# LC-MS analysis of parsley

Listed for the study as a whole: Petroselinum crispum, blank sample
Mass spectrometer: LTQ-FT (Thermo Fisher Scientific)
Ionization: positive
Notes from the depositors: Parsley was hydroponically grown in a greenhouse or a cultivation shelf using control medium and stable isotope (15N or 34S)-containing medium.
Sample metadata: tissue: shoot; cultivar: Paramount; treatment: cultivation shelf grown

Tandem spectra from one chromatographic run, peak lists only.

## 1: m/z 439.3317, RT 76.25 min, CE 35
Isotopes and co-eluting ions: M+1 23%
191.072 : 6
220.164 : 100
220.854 : 4
279.269 : 3
381.460 : 4
393.235 : 6
395.280 : 3
398.112 : 2
416.502 : 6
421.392 : 32

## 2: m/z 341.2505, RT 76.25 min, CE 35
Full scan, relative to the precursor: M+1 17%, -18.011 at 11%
120.999 : 3
135.022 : 5
146.946 : 2
149.045 : 3
161.033 : 2
189.167 : 2
247.292 : 6
305.320 : 2
323.236 : 100

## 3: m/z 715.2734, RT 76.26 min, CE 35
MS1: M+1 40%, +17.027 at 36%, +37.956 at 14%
463.129 : 100
514.080 : 20
558.641 : 8
645.499 : 13
669.472 : 8
670.600 : 8
671.497 : 10
674.824 : 9
675.440 : 11
698.322 : 47

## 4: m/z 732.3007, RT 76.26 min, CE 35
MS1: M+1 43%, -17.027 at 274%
497.738 : 29
535.465 : 39
561.557 : 55
594.557 : 41
648.064 : 34
678.583 : 32
686.579 : 59
709.007 : 58
713.391 : 100
714.341 : 84

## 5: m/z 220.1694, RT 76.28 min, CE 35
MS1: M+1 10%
104.927 : 27
105.946 : 17
121.942 : 100
122.942 : 74

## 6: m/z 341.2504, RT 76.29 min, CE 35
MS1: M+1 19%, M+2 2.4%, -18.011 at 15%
108.989 : 2
121.041 : 4
135.096 : 4
146.961 : 2
149.074 : 2
245.146 : 2
247.266 : 6
299.237 : 2
305.188 : 3
323.258 : 100

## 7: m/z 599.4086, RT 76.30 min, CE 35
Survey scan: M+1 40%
221.223 : 10
271.256 : 6
415.296 : 11
441.259 : 7
493.389 : 9
501.324 : 8
507.556 : 100
515.537 : 11
563.543 : 8
581.454 : 53

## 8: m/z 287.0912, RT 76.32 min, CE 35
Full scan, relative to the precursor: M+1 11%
201.063 : 3
203.007 : 100

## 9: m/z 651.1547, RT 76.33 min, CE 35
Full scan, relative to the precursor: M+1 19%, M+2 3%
271.183 : 100
433.178 : 3
475.202 : 3
519.240 : 61
565.159 : 6

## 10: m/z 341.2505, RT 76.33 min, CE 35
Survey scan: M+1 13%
120.913 : 4
135.033 : 4
147.003 : 2
149.023 : 3
217.087 : 3
245.195 : 2
247.276 : 5
323.256 : 100

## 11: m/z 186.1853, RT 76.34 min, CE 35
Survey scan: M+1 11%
70.966 : 5
73.938 : 2
87.940 : 11
115.917 : 100
144.040 : 6

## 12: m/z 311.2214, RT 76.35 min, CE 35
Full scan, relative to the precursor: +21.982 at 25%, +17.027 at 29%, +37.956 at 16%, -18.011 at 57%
173.145 : 3
193.108 : 3
239.050 : 5
265.117 : 6
270.042 : 12
275.182 : 29
283.201 : 4
293.219 : 100
302.008 : 24
302.817 : 5
